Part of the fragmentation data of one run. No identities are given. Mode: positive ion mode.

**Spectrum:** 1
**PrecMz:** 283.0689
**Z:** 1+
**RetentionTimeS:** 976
mass | relative abundance
:-: | :-:
152.9592 | 1
239.0433 | 1
283.0693 | 100

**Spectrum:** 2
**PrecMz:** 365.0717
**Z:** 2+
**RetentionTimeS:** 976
mass | relative abundance
:-: | :-:
283.0692 | 100

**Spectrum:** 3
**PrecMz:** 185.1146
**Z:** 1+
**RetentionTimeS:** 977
mass | relative abundance
:-: | :-:
64.9132 | 1
67.9361 | 1
85.9447 | 1
91.0441 | 1
185.1148 | 100

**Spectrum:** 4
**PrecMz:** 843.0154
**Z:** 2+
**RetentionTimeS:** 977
mass | relative abundance
:-: | :-:
186.9952 | 63
268.9978 | 100

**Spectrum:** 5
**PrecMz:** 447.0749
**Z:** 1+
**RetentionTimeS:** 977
mass | relative abundance
:-: | :-:
283.0692 | 100

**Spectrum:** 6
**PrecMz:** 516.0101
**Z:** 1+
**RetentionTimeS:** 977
mass | relative abundance
:-: | :-:
104.9922 | 100
105.9956 | 20
186.9953 | 57
187.9986 | 28

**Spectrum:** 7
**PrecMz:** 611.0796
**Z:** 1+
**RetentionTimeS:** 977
mass | relative abundance
:-: | :-:
283.0692 | 100

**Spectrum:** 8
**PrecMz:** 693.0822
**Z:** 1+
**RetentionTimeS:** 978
mass | relative abundance
:-: | :-:
283.0692 | 100

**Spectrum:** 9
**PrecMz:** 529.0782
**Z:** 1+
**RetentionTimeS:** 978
mass | relative abundance
:-: | :-:
283.0692 | 100

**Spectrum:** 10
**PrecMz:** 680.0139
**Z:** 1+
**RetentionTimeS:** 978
mass | relative abundance
:-: | :-:
104.9922 | 66
105.9956 | 9
186.9953 | 100
187.9986 | 33
268.9979 | 26
270.0013 | 15

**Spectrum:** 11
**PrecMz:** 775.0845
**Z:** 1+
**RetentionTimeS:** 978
mass | relative abundance
:-: | :-:
283.0691 | 100

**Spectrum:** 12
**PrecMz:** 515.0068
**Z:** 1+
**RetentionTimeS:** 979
mass | relative abundance
:-: | :-:
104.9922 | 100
186.9953 | 68
268.9980 | 4

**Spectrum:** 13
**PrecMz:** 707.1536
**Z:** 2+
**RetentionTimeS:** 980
mass | relative abundance
:-: | :-:
283.0692 | 100

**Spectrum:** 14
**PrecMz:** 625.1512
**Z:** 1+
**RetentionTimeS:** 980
mass | relative abundance
:-: | :-:
283.0692 | 100

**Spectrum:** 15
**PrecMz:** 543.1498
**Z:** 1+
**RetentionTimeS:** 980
mass | relative abundance
:-: | :-:
283.0692 | 100

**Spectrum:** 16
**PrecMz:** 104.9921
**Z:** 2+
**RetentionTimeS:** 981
mass | relative abundance
:-: | :-:
52.5204 | 94
56.6609 | 83
56.8364 | 79
66.9289 | 86
71.6271 | 94
72.3752 | 96
86.7913 | 86
99.3486 | 100

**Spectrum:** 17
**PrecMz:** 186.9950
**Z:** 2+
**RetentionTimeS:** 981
mass | relative abundance
:-: | :-:
104.9923 | 100

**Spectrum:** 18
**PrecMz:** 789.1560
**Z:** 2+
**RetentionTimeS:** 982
mass | relative abundance
:-: | :-:
283.0692 | 100
543.1503 | 7

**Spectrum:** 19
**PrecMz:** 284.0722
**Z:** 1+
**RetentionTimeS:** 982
mass | relative abundance
:-: | :-:
152.9592 | 1
240.0471 | 1
284.0725 | 100

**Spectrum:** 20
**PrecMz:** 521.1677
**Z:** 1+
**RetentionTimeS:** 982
mass | relative abundance
:-: | :-:
261.0873 | 6
283.0692 | 100

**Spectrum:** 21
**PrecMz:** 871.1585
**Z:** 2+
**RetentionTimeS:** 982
mass | relative abundance
:-: | :-:
283.0690 | 100
543.1503 | 48
565.1312 | 16

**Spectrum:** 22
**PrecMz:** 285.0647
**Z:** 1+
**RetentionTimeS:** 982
mass | relative abundance
:-: | :-:
154.9549 | 1
241.0388 | 1
285.0639 | 100

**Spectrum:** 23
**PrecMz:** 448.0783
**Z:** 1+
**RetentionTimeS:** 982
mass | relative abundance
:-: | :-:
283.0693 | 49
284.0724 | 100

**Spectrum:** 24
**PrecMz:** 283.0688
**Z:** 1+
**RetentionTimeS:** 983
mass | relative abundance
:-: | :-:
152.9591 | 1
239.0432 | 1
283.0693 | 100

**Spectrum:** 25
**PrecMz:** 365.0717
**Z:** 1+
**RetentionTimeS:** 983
mass | relative abundance
:-: | :-:
283.0693 | 100

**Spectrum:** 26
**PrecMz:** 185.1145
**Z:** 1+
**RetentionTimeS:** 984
mass | relative abundance
:-: | :-:
50.9146 | 1
51.0428 | 1
99.0545 | 1
185.1148 | 100

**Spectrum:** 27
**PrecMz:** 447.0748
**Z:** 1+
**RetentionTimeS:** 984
mass | relative abundance
:-: | :-:
283.0693 | 100

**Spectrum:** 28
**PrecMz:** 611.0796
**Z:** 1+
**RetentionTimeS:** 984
mass | relative abundance
:-: | :-:
283.0692 | 100

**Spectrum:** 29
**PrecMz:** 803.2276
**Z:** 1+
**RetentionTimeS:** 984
mass | relative abundance
:-: | :-:
283.0691 | 100
543.1502 | 4

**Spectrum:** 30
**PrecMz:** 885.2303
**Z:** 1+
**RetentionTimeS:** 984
mass | relative abundance
:-: | :-:
283.0690 | 100
543.1501 | 9

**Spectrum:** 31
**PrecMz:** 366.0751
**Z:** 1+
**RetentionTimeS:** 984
mass | relative abundance
:-: | :-:
283.0694 | 24
284.0726 | 100

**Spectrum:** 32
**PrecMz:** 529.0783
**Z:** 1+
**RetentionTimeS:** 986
mass | relative abundance
:-: | :-:
283.0692 | 100

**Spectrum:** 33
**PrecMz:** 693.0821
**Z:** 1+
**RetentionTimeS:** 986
mass | relative abundance
:-: | :-:
283.0692 | 100

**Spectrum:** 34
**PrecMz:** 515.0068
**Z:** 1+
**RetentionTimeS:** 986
mass | relative abundance
:-: | :-:
104.9922 | 100
186.9952 | 69
268.9977 | 4

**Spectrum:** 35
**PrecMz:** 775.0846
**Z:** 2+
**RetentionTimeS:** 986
mass | relative abundance
:-: | :-:
283.0691 | 100

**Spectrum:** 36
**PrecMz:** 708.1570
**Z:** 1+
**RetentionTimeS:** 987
mass | relative abundance
:-: | :-:
283.0692 | 100
284.0724 | 53

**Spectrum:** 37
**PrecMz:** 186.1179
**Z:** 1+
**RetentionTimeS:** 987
mass | relative abundance
:-: | :-:
81.0353 | 1
90.9818 | 1
91.9802 | 1
96.9578 | 1
101.0059 | 1
110.1142 | 1
119.8824 | 1
155.0960 | 1
158.9777 | 1
186.1181 | 100

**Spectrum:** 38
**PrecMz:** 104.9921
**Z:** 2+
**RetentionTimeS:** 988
mass | relative abundance
:-: | :-:
50.2566 | 52
51.6943 | 54
61.5586 | 63
65.2469 | 61
67.0264 | 56
67.6728 | 54
80.6225 | 58
91.3889 | 100
92.1458 | 61
100.7039 | 59
117.8421 | 62
124.0590 | 62

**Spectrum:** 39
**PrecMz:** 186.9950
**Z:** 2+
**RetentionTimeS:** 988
mass | relative abundance
:-: | :-:
104.9922 | 100

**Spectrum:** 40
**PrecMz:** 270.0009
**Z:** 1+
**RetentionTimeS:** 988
mass | relative abundance
:-: | :-:
104.9922 | 100
105.9956 | 48

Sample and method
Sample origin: Mus musculus
Acquired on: Thermo Exactive Plus Orbitrap
Sample: time: 9 h; material: bone marrow-derived macrophages; genotype: wild type; method: HILIC, positive mode; treatment: cystine starvation plus LPS; chromatography: HILIC; XBridge BEH Amide (150 x 2.1mm, 2.5um)
Title: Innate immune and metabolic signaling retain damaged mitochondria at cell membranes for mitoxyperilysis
